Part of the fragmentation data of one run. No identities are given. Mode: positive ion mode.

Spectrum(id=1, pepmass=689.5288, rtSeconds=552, mass_to_charge=np.array([158.9638, 184.0764, 200.9457, 216.9264, 226.9500, 284.0002, 317.1722, 318.1622, 339.2301, 339.2977, 340.2729, 349.2394, 351.1859, 351.2500, 352.2523, 361.1783, 396.2039, 407.2709, 408.2741, 533.3740, 619.4897, 628.4258, 631.4354, 631.4760, 632.4501, 632.4991, 633.5005, 634.4525, 634.5111, 657.4194, 657.5109, 686.4818, 687.3577, 687.4440, 687.5176, 689.5286]), rel=np.array([1, 3, 1, 3, 4, 1, 3, 1, 1, 1, 1, 2, 1, 8, 3, 1, 1, 4, 1, 1, 2, 1, 1, 2, 1, 1, 2, 1, 2, 1, 1, 2, 1, 1, 5, 100]))

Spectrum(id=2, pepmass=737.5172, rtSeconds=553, mass_to_charge=np.array([95.0888, 158.9647, 200.9527, 203.1082, 211.0957, 225.1072, 226.9517, 239.1053, 241.1451, 255.1420, 395.2325, 429.2480, 451.2409, 452.2210, 467.2609, 481.2759, 482.2985, 497.3849, 505.2991, 519.3592, 520.3533, 533.3657, 534.3701, 535.3760, 547.1531, 547.4014, 548.4005, 666.5265, 705.5142, 706.5244, 707.5369, 733.5194, 734.5532, 735.3854, 735.5009, 737.5112]), rel=np.array([3, 7, 9, 4, 10, 11, 22, 4, 10, 4, 4, 7, 17, 4, 4, 15, 4, 4, 3, 10, 4, 15, 6, 15, 4, 12, 5, 4, 5, 5, 5, 5, 6, 9, 100, 89]))

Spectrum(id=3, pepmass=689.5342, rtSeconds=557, mass_to_charge=np.array([105.0740, 109.1039, 158.9584, 172.9544, 184.0702, 200.9580, 216.9244, 225.1076, 226.9531, 317.1716, 318.1382, 318.1748, 319.2299, 336.9155, 339.2878, 349.2368, 351.2443, 352.2632, 352.8062, 353.2632, 354.2312, 407.2661, 408.2935, 409.2857, 435.3054, 619.4732, 631.4915, 633.4188, 633.5107, 685.5155, 686.4221, 686.4903, 686.5311, 687.4716, 687.5256, 689.5349]), rel=np.array([2, 2, 2, 2, 5, 2, 4, 2, 9, 7, 2, 7, 2, 2, 2, 2, 12, 4, 2, 2, 1, 2, 2, 2, 2, 3, 3, 2, 3, 2, 3, 3, 5, 5, 6, 100]))

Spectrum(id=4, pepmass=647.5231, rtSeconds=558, mass_to_charge=np.array([127.1150, 174.9542, 200.9535, 216.9272, 226.9543, 264.2489, 279.1553, 280.1598, 321.2214, 321.2566, 349.2383, 350.2364, 378.2556, 421.2044, 587.4768, 644.3243, 644.3861, 644.4407, 645.3641, 645.5046, 647.5225]), rel=np.array([6, 12, 12, 6, 7, 5, 5, 5, 8, 6, 14, 6, 5, 5, 5, 4, 5, 5, 4, 50, 100]))

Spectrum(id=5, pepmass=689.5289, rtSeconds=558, mass_to_charge=np.array([158.9643, 176.1567, 184.0750, 184.8826, 200.9452, 216.9244, 226.1024, 226.9299, 226.9535, 270.9667, 279.2335, 309.1595, 317.1738, 318.1801, 333.2105, 339.2918, 351.2432, 352.0099, 352.2391, 352.9103, 353.2738, 407.2781, 409.2871, 420.9922, 465.2661, 619.4973, 631.4727, 632.4874, 657.5245, 686.4585, 686.5155, 687.2851, 687.3544, 687.5199, 689.5330]), rel=np.array([7, 2, 5, 2, 3, 9, 2, 3, 8, 2, 2, 2, 6, 4, 2, 3, 9, 2, 4, 3, 4, 8, 2, 2, 2, 2, 4, 3, 2, 3, 2, 2, 2, 5, 100]))

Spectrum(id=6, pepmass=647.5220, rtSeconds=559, mass_to_charge=np.array([200.9410, 206.8857, 216.9217, 226.9530, 242.8488, 310.8432, 321.2393, 339.2456, 349.2304, 351.2517, 645.3552, 645.5060, 647.5244]), rel=np.array([5, 5, 7, 10, 5, 4, 6, 5, 11, 13, 4, 100, 72]))

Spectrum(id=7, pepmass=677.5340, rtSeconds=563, mass_to_charge=np.array([120.9625, 135.0052, 158.9641, 200.9511, 226.9549, 336.9273, 337.2321, 351.2449, 353.2560, 365.2088, 404.8979, 407.2908, 674.4993, 675.5154, 677.5345]), rel=np.array([3, 5, 7, 100, 10, 12, 4, 9, 4, 3, 3, 4, 5, 13, 49]))

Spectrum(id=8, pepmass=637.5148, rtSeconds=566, mass_to_charge=np.array([158.9646, 200.9495, 209.1390, 226.9103, 226.9526, 227.9598, 228.9655, 237.1363, 268.9417, 269.1456, 269.1739, 270.1674, 294.9445, 321.2375, 340.2964, 362.9143, 457.2440, 634.4493, 634.5215, 635.4333, 635.4784, 637.5240]), rel=np.array([23, 16, 4, 9, 100, 6, 5, 7, 4, 8, 37, 5, 8, 4, 4, 4, 6, 4, 8, 6, 11, 12]))

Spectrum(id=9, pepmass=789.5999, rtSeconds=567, mass_to_charge=np.array([109.1020, 135.1197, 158.9655, 169.0560, 181.0843, 197.0674, 200.9495, 213.1129, 216.9205, 226.9487, 263.1644, 308.2214, 310.9234, 351.2492, 378.9079, 394.8824, 421.2470, 422.2469, 422.2804, 430.9128, 446.9523, 505.3163, 505.3832, 506.3582, 507.3651, 509.4141, 536.2141, 579.5336, 587.4440, 645.5056, 723.5101, 759.5987, 786.5629, 787.5115, 787.5659, 787.6063]), rel=np.array([19, 18, 82, 21, 24, 24, 47, 23, 44, 80, 20, 31, 32, 28, 32, 22, 100, 28, 21, 28, 18, 20, 22, 24, 39, 22, 21, 23, 19, 53, 20, 19, 21, 53, 94, 91]))

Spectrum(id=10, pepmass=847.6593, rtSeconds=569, mass_to_charge=np.array([155.0868, 158.9632, 200.9474, 201.9523, 216.9198, 218.9216, 226.9495, 239.2369, 269.1383, 297.1589, 323.2206, 335.2185, 336.9310, 341.2155, 355.3151, 368.8888, 420.8965, 436.8544, 563.3974, 564.3749, 579.5187, 582.7725, 591.4232, 645.4582, 662.4962, 775.5301, 843.5306, 843.5759, 843.6967, 844.5486, 844.6526, 845.4497, 845.5015, 845.6020, 845.6758, 847.6567]), rel=np.array([6, 9, 24, 7, 14, 13, 29, 6, 55, 6, 7, 6, 11, 6, 6, 9, 7, 8, 15, 10, 6, 8, 9, 6, 6, 6, 6, 7, 8, 8, 10, 8, 9, 33, 20, 100]))

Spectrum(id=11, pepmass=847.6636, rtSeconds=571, mass_to_charge=np.array([158.9687, 200.9544, 226.9529, 227.9615, 241.1013, 267.1183, 268.9496, 269.1259, 281.1278, 297.1656, 322.1885, 333.2056, 336.9258, 349.2426, 368.9022, 378.9155, 404.9150, 478.3254, 556.7679, 563.3241, 563.4026, 564.4152, 591.3688, 591.4312, 592.4267, 626.8716, 664.5497, 776.5688, 843.5383, 843.5974, 844.6276, 845.3594, 845.4662, 845.5867, 845.6340, 847.6623]), rel=np.array([5, 16, 33, 6, 7, 6, 9, 43, 6, 6, 5, 7, 20, 6, 5, 8, 10, 9, 5, 6, 7, 10, 7, 8, 7, 5, 8, 9, 5, 8, 12, 5, 8, 37, 38, 100]))

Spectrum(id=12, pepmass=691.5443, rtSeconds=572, mass_to_charge=np.array([111.0498, 158.9655, 184.0719, 200.9512, 216.9221, 218.9198, 226.9538, 261.2586, 323.2144, 336.9331, 341.2848, 349.1648, 349.2317, 351.2468, 405.2676, 421.8999, 435.2417, 472.9060, 533.9832, 633.5032, 688.5591, 689.0064, 689.5413, 691.5482]), rel=np.array([3, 11, 3, 3, 19, 4, 26, 2, 7, 3, 3, 2, 7, 9, 5, 2, 3, 2, 2, 4, 7, 2, 23, 100]))

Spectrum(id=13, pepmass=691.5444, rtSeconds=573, mass_to_charge=np.array([95.0921, 158.9730, 168.0228, 184.0700, 200.9427, 216.8766, 216.9220, 218.9171, 226.9510, 243.9319, 294.9427, 323.1974, 341.2950, 349.1970, 351.2150, 351.2528, 352.8846, 405.2628, 407.2709, 688.5438, 689.4283, 689.5289, 691.5475]), rel=np.array([2, 2, 3, 5, 3, 3, 21, 2, 22, 2, 6, 2, 2, 2, 5, 18, 6, 3, 5, 3, 3, 13, 100]))

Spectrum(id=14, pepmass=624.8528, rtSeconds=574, mass_to_charge=np.array([158.9632, 162.0547, 200.9451, 216.9203, 218.9175, 226.9503, 227.0013, 245.9491, 248.9066, 252.9693, 285.0185, 285.9500, 311.2796, 311.9445, 312.3028, 319.2347, 332.9497, 352.9418, 393.9680, 411.8501, 415.9374, 456.0026, 457.9835, 475.9851, 477.9771, 517.9476, 539.9322, 540.0164, 540.9879, 541.0320, 558.0184, 622.0281, 622.4910, 622.9171, 622.9681, 623.0291]), rel=np.array([17, 4, 8, 17, 4, 23, 4, 5, 5, 3, 5, 3, 4, 4, 7, 3, 4, 4, 13, 4, 5, 11, 5, 7, 14, 3, 6, 27, 4, 4, 15, 100, 5, 5, 6, 19]))

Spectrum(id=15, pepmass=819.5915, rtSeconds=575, mass_to_charge=np.array([200.9469, 201.0881, 216.8980, 216.9243, 218.9200, 225.1032, 226.9466, 269.1403, 293.1971, 310.9073, 314.9540, 321.2416, 323.2222, 342.8665, 412.8567, 495.3651, 519.3599, 534.3599, 535.3591, 545.3152, 561.3809, 561.4365, 563.3448, 614.4932, 617.4373, 617.4750, 618.4733, 685.5181, 815.6089, 816.4694, 816.6057, 816.6886, 817.4215, 817.5959, 817.6526, 819.5961]), rel=np.array([10, 5, 6, 12, 6, 6, 19, 5, 6, 5, 5, 5, 19, 5, 5, 5, 11, 8, 5, 6, 5, 5, 9, 6, 6, 14, 8, 6, 35, 5, 28, 9, 5, 30, 36, 100]))

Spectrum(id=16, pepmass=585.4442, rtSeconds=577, mass_to_charge=np.array([109.0651, 158.9609, 176.0686, 226.9524, 247.0930, 298.0298, 333.1656, 529.3801]), rel=np.array([32, 100, 30, 85, 47, 32, 37, 41]))

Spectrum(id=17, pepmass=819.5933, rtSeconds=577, mass_to_charge=np.array([158.9607, 169.0548, 172.9929, 184.0732, 200.9383, 200.9591, 213.1116, 216.9231, 226.9513, 255.1051, 284.9135, 323.2126, 351.2538, 362.9286, 391.2390, 410.8458, 420.8997, 469.3482, 519.3275, 533.3399, 535.3406, 537.2883, 545.3608, 546.3445, 561.3994, 563.3544, 585.4473, 617.4885, 618.4357, 645.4948, 815.5914, 815.6684, 816.5952, 817.4983, 817.6263, 819.5916]), rel=np.array([8, 6, 5, 7, 6, 7, 6, 16, 31, 6, 7, 9, 10, 7, 6, 5, 7, 8, 6, 9, 5, 5, 6, 7, 5, 9, 5, 7, 7, 7, 25, 16, 21, 9, 49, 100]))

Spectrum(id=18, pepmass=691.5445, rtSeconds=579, mass_to_charge=np.array([148.9404, 158.9652, 184.0787, 200.9510, 216.9248, 217.9238, 218.9106, 226.8951, 226.9514, 313.2807, 323.2218, 347.2214, 351.1782, 351.2379, 352.8676, 352.8922, 353.2565, 354.9021, 365.3149, 379.2796, 688.4479, 688.5432, 689.4987, 689.5339, 689.5879, 691.5453]), rel=np.array([8, 9, 7, 8, 42, 5, 8, 5, 58, 5, 12, 4, 5, 9, 6, 7, 6, 5, 5, 4, 7, 10, 19, 17, 7, 100]))

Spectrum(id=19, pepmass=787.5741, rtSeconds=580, mass_to_charge=np.array([125.0917, 158.9628, 174.9539, 200.9594, 225.1101, 226.9493, 242.9438, 244.9714, 291.1944, 292.1831, 310.9292, 319.2221, 336.9248, 378.9135, 418.2729, 419.2566, 420.2674, 421.1878, 421.2562, 446.9139, 491.2644, 491.3325, 492.3040, 493.3428, 505.3245, 519.3696, 531.3236, 533.3408, 545.3839, 559.3497, 585.4356, 587.4474, 615.4936, 785.5291, 785.6201, 787.5697]), rel=np.array([4, 7, 5, 10, 5, 29, 6, 8, 14, 4, 7, 6, 5, 7, 4, 8, 4, 5, 24, 4, 4, 6, 5, 5, 6, 9, 11, 9, 4, 4, 15, 8, 10, 5, 12, 100]))

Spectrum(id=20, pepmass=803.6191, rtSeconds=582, mass_to_charge=np.array([135.0082, 158.9665, 185.1108, 200.9512, 211.0993, 225.1115, 226.9480, 227.9593, 239.1300, 270.9764, 294.8986, 322.9700, 336.9318, 362.9167, 394.8933, 430.9224, 434.2740, 472.3143, 505.3544, 519.3845, 520.3741, 521.2181, 533.3779, 547.3418, 548.3964, 601.4794, 603.4532, 615.5159, 629.5574, 743.5779, 800.5958, 801.4376, 801.4964, 801.5430, 801.6011, 801.6634]), rel=np.array([9, 26, 13, 41, 15, 39, 100, 13, 9, 11, 12, 11, 10, 9, 17, 12, 10, 9, 13, 19, 14, 10, 13, 10, 13, 11, 10, 10, 9, 10, 9, 14, 18, 32, 46, 9]))

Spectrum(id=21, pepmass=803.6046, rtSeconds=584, mass_to_charge=np.array([122.9793, 135.0045, 158.9621, 200.9523, 201.9505, 211.0942, 216.9195, 225.1180, 226.9534, 241.1276, 253.1184, 270.9819, 294.9256, 319.2250, 326.8965, 336.9174, 351.2464, 430.9180, 464.3028, 493.3465, 505.3503, 517.3935, 519.3696, 530.8539, 533.3643, 547.3603, 561.3676, 599.4382, 601.3940, 601.4821, 800.5589, 800.6147, 801.4938, 801.5887, 801.6646, 803.6156]), rel=np.array([5, 11, 14, 9, 5, 10, 10, 9, 69, 5, 6, 6, 5, 5, 6, 5, 7, 10, 5, 5, 10, 5, 6, 6, 5, 10, 7, 8, 5, 8, 5, 5, 6, 33, 13, 100]))

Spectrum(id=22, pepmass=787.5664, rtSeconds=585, mass_to_charge=np.array([143.0761, 174.9690, 183.0509, 185.0777, 200.9540, 213.1023, 226.9524, 239.0941, 243.9394, 291.1865, 294.9364, 310.9293, 312.0165, 319.2235, 378.9228, 379.9205, 389.2289, 419.2759, 420.2784, 421.2546, 422.2702, 489.3483, 491.3356, 505.2836, 507.3540, 519.3699, 531.2861, 585.4427, 587.4633, 608.5571, 613.4520, 759.5910, 783.6033, 785.5225, 785.5999, 787.5563]), rel=np.array([5, 6, 7, 6, 14, 5, 22, 5, 12, 7, 12, 7, 6, 12, 10, 6, 12, 14, 12, 22, 5, 6, 9, 6, 7, 16, 7, 11, 6, 5, 9, 6, 6, 6, 13, 100]))

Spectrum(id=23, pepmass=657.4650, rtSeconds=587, mass_to_charge=np.array([158.9628, 184.9811, 200.9540, 216.9218, 226.9482, 289.1873, 319.1967, 319.2299, 321.2430, 380.9298, 589.3125, 589.4771, 590.3956, 590.4787, 591.4896]), rel=np.array([9, 3, 8, 6, 6, 3, 3, 3, 3, 3, 5, 100, 4, 32, 9]))

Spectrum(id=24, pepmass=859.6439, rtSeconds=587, mass_to_charge=np.array([158.9627, 200.9512, 216.9209, 226.9510, 281.1328, 294.9378, 589.4829, 856.6583, 857.5714, 857.6378, 859.6325]), rel=np.array([37, 3, 7, 100, 10, 3, 4, 3, 6, 5, 30]))

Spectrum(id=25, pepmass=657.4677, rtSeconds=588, mass_to_charge=np.array([111.0896, 158.9674, 218.9204, 226.9538, 273.2229, 289.1763, 299.2039, 319.2183, 375.2549, 589.3597, 589.4815, 590.4827, 591.0943, 591.4799]), rel=np.array([4, 7, 6, 8, 4, 6, 5, 6, 4, 7, 100, 46, 5, 18]))

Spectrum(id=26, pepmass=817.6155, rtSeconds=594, mass_to_charge=np.array([158.9624, 195.0916, 200.9510, 216.9266, 225.0764, 225.1102, 226.9536, 235.1344, 237.1231, 270.9798, 277.1878, 291.1967, 321.2473, 341.1020, 349.2115, 385.2181, 449.2695, 450.2828, 519.3654, 520.3683, 521.3753, 532.3466, 535.3592, 561.2981, 561.3636, 562.3735, 613.4622, 615.4833, 685.4188, 813.6085, 814.5870, 814.6227, 815.4434, 815.6161, 815.6735, 817.6157]), rel=np.array([15, 3, 10, 6, 4, 11, 15, 3, 3, 6, 3, 4, 8, 4, 4, 4, 5, 3, 10, 6, 4, 3, 4, 3, 8, 3, 4, 16, 5, 8, 6, 7, 4, 23, 9, 100]))

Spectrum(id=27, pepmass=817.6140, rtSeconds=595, mass_to_charge=np.array([153.1454, 158.9616, 184.0757, 200.9505, 203.1286, 207.1838, 225.1131, 226.0899, 226.1176, 226.9550, 243.9384, 267.1304, 270.9759, 293.2056, 321.2397, 449.2811, 450.3193, 519.2839, 519.3643, 520.3525, 561.3766, 562.3738, 578.4706, 586.4661, 613.4808, 615.4794, 616.4649, 616.5063, 685.4302, 813.6226, 814.5825, 814.6511, 815.3330, 815.5510, 815.6113, 817.6096]), rel=np.array([3, 14, 3, 4, 4, 3, 8, 3, 3, 17, 4, 4, 8, 3, 7, 4, 3, 4, 12, 5, 9, 5, 3, 3, 4, 11, 5, 5, 9, 3, 8, 5, 4, 13, 24, 100]))

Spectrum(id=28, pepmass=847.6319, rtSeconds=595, mass_to_charge=np.array([158.9619, 200.9425, 216.9148, 226.8046, 226.9515, 255.1197, 269.1310, 270.1580, 294.9355, 323.2183, 336.9195, 351.2494, 352.2482, 428.9989, 504.8575, 519.3367, 519.3718, 520.3503, 545.3550, 563.3818, 564.3826, 591.3133, 591.3897, 592.3870, 645.4946, 646.4975, 647.5135, 843.4463, 843.6379, 844.5168, 844.5778, 844.6405, 845.4989, 845.6008, 845.6464, 847.6374]), rel=np.array([9, 6, 8, 3, 21, 5, 13, 4, 3, 3, 6, 18, 3, 3, 3, 3, 4, 3, 3, 4, 3, 3, 7, 11, 6, 5, 3, 4, 10, 4, 8, 15, 4, 12, 12, 100]))

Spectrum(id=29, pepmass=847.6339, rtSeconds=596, mass_to_charge=np.array([147.1183, 158.9617, 200.9480, 216.9249, 225.1112, 226.9523, 241.0964, 269.1245, 300.9109, 323.2188, 336.9282, 347.2382, 349.2321, 351.2093, 351.2530, 352.2569, 430.9230, 519.3317, 547.4041, 562.3878, 563.3627, 563.3989, 564.3709, 580.3701, 591.3847, 592.3702, 642.5215, 645.4360, 645.4954, 646.5077, 843.6254, 844.5646, 844.6329, 845.4896, 845.6214, 847.6275]), rel=np.array([2, 6, 8, 7, 3, 15, 3, 3, 2, 2, 2, 3, 3, 5, 11, 3, 2, 3, 2, 3, 4, 4, 2, 2, 15, 5, 3, 5, 8, 8, 8, 5, 13, 3, 11, 100]))

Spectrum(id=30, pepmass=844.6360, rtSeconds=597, mass_to_charge=np.array([125.1007, 158.9617, 163.1554, 176.0750, 200.9538, 210.0755, 218.9229, 225.1060, 226.9545, 255.1175, 269.1359, 293.2128, 336.9242, 351.2492, 352.2559, 362.9333, 377.2348, 404.9047, 519.3660, 545.3826, 560.3812, 561.3373, 561.3763, 563.4011, 573.4174, 591.3773, 613.3469, 613.4930, 641.4989, 645.4692, 645.5226, 841.6092, 841.6631, 842.6028, 842.6697, 844.6303]), rel=np.array([11, 17, 10, 12, 47, 9, 19, 18, 61, 9, 41, 9, 18, 45, 11, 9, 9, 10, 20, 40, 9, 13, 32, 26, 11, 31, 13, 9, 14, 15, 18, 46, 36, 10, 37, 100]))

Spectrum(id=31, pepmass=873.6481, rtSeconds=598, mass_to_charge=np.array([158.9641, 163.1512, 200.9594, 213.1091, 226.9500, 269.1443, 270.1412, 270.9807, 280.1842, 294.9506, 326.9070, 336.9145, 351.1847, 351.2128, 351.2562, 387.0176, 396.8737, 430.8851, 430.9152, 507.3643, 577.4788, 591.3904, 603.4441, 615.4600, 617.4849, 671.5260, 695.5164, 803.5318, 803.6559, 805.6158, 870.6328, 870.7050, 871.5778, 871.6908, 871.7696, 873.6453]), rel=np.array([21, 6, 10, 6, 60, 11, 5, 6, 5, 8, 5, 9, 6, 6, 7, 5, 8, 5, 13, 5, 5, 13, 5, 6, 5, 10, 5, 5, 13, 8, 8, 9, 11, 28, 8, 100]))

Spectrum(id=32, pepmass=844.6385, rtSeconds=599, mass_to_charge=np.array([95.0907, 158.9649, 161.1397, 200.9510, 203.1284, 216.9146, 225.1058, 226.9475, 241.1049, 269.1322, 270.9717, 319.1950, 321.2472, 323.2051, 336.8954, 476.3271, 519.3770, 545.3313, 545.4041, 553.5098, 559.3692, 561.3388, 563.3539, 591.3730, 639.4746, 645.4560, 645.5038, 657.5468, 702.5996, 775.6023, 841.5004, 841.5684, 841.6300, 842.5182, 842.6173, 844.6464]), rel=np.array([14, 23, 11, 51, 18, 13, 20, 66, 17, 24, 10, 14, 12, 10, 12, 11, 28, 10, 11, 10, 10, 19, 10, 11, 10, 21, 20, 10, 10, 14, 21, 37, 78, 10, 49, 100]))

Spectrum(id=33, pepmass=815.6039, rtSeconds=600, mass_to_charge=np.array([125.0991, 158.9639, 184.0725, 200.9538, 225.0975, 226.9559, 233.1127, 267.1223, 270.9733, 291.2000, 293.2117, 319.2178, 320.2230, 336.9208, 404.9089, 449.2865, 497.3824, 519.3146, 519.3629, 520.3751, 545.3580, 547.3939, 559.3268, 559.3612, 560.3541, 561.3188, 561.3646, 562.3697, 613.4295, 613.4791, 614.4761, 615.4935, 616.4863, 813.6057, 813.6752, 815.5975]), rel=np.array([2, 4, 3, 8, 5, 5, 2, 2, 2, 3, 2, 13, 3, 4, 2, 4, 5, 3, 11, 4, 3, 2, 7, 10, 5, 2, 4, 2, 7, 11, 3, 6, 2, 2, 4, 100]))

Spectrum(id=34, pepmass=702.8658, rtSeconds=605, mass_to_charge=np.array([158.9612, 226.9510, 227.9590, 294.9414, 313.2790, 362.9169]), rel=np.array([21, 100, 11, 5, 3, 6]))

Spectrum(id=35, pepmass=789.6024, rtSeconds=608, mass_to_charge=np.array([99.0788, 134.9921, 147.0397, 158.9612, 162.0558, 200.9556, 226.9527, 243.9512, 244.9761, 268.9325, 291.0077, 294.9225, 309.9781, 312.0391, 317.1768, 345.2057, 346.1996, 383.0644, 389.2153, 419.2774, 420.2694, 421.2539, 422.2014, 422.2586, 475.3391, 507.3752, 533.3499, 534.3552, 559.3393, 643.5618, 717.5385, 785.6012, 786.6286, 787.5919, 787.6470, 789.5955]), rel=np.array([7, 6, 6, 7, 5, 10, 29, 7, 14, 6, 6, 6, 5, 9, 12, 18, 7, 7, 8, 32, 6, 63, 5, 13, 5, 6, 10, 7, 5, 6, 6, 10, 6, 25, 12, 100]))

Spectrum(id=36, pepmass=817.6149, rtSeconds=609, mass_to_charge=np.array([97.1028, 153.1007, 158.9651, 200.9579, 226.9528, 243.9411, 267.1297, 270.9778, 311.1574, 319.2026, 319.2273, 351.2413, 352.8989, 366.2977, 417.2599, 448.3536, 449.2690, 449.2994, 519.3628, 520.3714, 523.3724, 524.3651, 531.3375, 533.3358, 559.2427, 559.3582, 560.3602, 561.3719, 613.4747, 614.4905, 615.3822, 615.4499, 615.4890, 815.3727, 815.6085, 817.6262]), rel=np.array([5, 6, 5, 8, 34, 5, 6, 12, 6, 10, 9, 6, 6, 6, 7, 5, 9, 9, 11, 7, 10, 5, 5, 7, 5, 6, 5, 15, 8, 9, 5, 5, 6, 6, 64, 100]))

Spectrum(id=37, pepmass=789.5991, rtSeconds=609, mass_to_charge=np.array([97.1002, 99.0782, 158.9703, 183.0662, 197.0720, 200.9586, 211.0835, 216.9267, 226.9515, 237.1440, 239.0921, 243.9411, 244.9782, 270.9701, 279.1272, 320.8608, 336.9255, 345.2147, 352.9250, 357.2143, 362.9203, 379.9319, 419.2424, 419.2840, 421.2555, 422.2639, 430.9123, 447.8707, 533.3369, 535.3332, 561.3478, 786.5702, 786.6014, 787.5515, 787.6118, 789.6004]), rel=np.array([5, 5, 10, 7, 5, 28, 5, 9, 48, 7, 18, 17, 5, 6, 5, 5, 5, 12, 6, 6, 7, 5, 7, 15, 44, 12, 5, 5, 8, 7, 5, 5, 9, 19, 20, 100]))

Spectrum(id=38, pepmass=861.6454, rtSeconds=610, mass_to_charge=np.array([158.9426, 158.9648, 200.9522, 216.9212, 226.9474, 227.9417, 237.2250, 241.1007, 255.1277, 269.1334, 269.1585, 270.1305, 270.9694, 283.1540, 294.9419, 336.9257, 337.2198, 342.8513, 351.2470, 352.8972, 419.2486, 531.8846, 561.3936, 575.3876, 577.3963, 577.5361, 591.3809, 789.6048, 791.6615, 857.6215, 857.6890, 858.5781, 858.6526, 859.6286, 859.6818, 861.6570]), rel=np.array([6, 14, 12, 11, 51, 6, 8, 6, 8, 10, 7, 14, 7, 12, 11, 7, 6, 7, 11, 11, 7, 6, 8, 6, 6, 6, 6, 8, 7, 6, 12, 7, 12, 39, 33, 100]))

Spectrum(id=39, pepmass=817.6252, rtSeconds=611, mass_to_charge=np.array([123.1196, 135.0018, 200.9575, 216.9270, 218.9095, 225.0968, 226.9566, 269.1002, 270.9787, 284.8959, 319.2246, 321.2318, 334.2103, 342.8945, 352.9007, 362.9329, 404.8781, 449.2966, 450.2964, 451.2915, 519.2910, 519.3322, 519.3777, 522.4109, 523.3641, 545.4578, 559.3627, 613.4871, 614.4984, 615.5082, 616.4981, 629.4966, 685.2816, 814.6658, 815.4944, 815.6092]), rel=np.array([6, 15, 10, 14, 6, 12, 13, 7, 16, 6, 19, 6, 6, 6, 8, 6, 7, 9, 7, 6, 7, 6, 11, 6, 16, 8, 10, 13, 9, 10, 9, 6, 6, 12, 14, 100]))

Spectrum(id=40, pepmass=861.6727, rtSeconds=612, mass_to_charge=np.array([158.9634, 159.9526, 176.9583, 200.9504, 216.9216, 218.9152, 226.9513, 245.2328, 269.1398, 270.0064, 270.1404, 271.1535, 281.1353, 283.1596, 294.9330, 323.2157, 349.1802, 351.2537, 420.8879, 502.8547, 576.3620, 577.3658, 578.3696, 579.5614, 591.3628, 592.4390, 605.4529, 607.3868, 794.5840, 857.6176, 857.6757, 858.6688, 858.7235, 859.5662, 859.6707, 861.6773]), rel=np.array([39, 5, 5, 10, 6, 5, 97, 5, 14, 5, 5, 5, 8, 11, 6, 5, 5, 5, 6, 6, 8, 7, 5, 5, 6, 6, 5, 6, 5, 6, 11, 6, 8, 11, 41, 100]))

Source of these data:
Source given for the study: animalia
Instrument: maXis
Preparation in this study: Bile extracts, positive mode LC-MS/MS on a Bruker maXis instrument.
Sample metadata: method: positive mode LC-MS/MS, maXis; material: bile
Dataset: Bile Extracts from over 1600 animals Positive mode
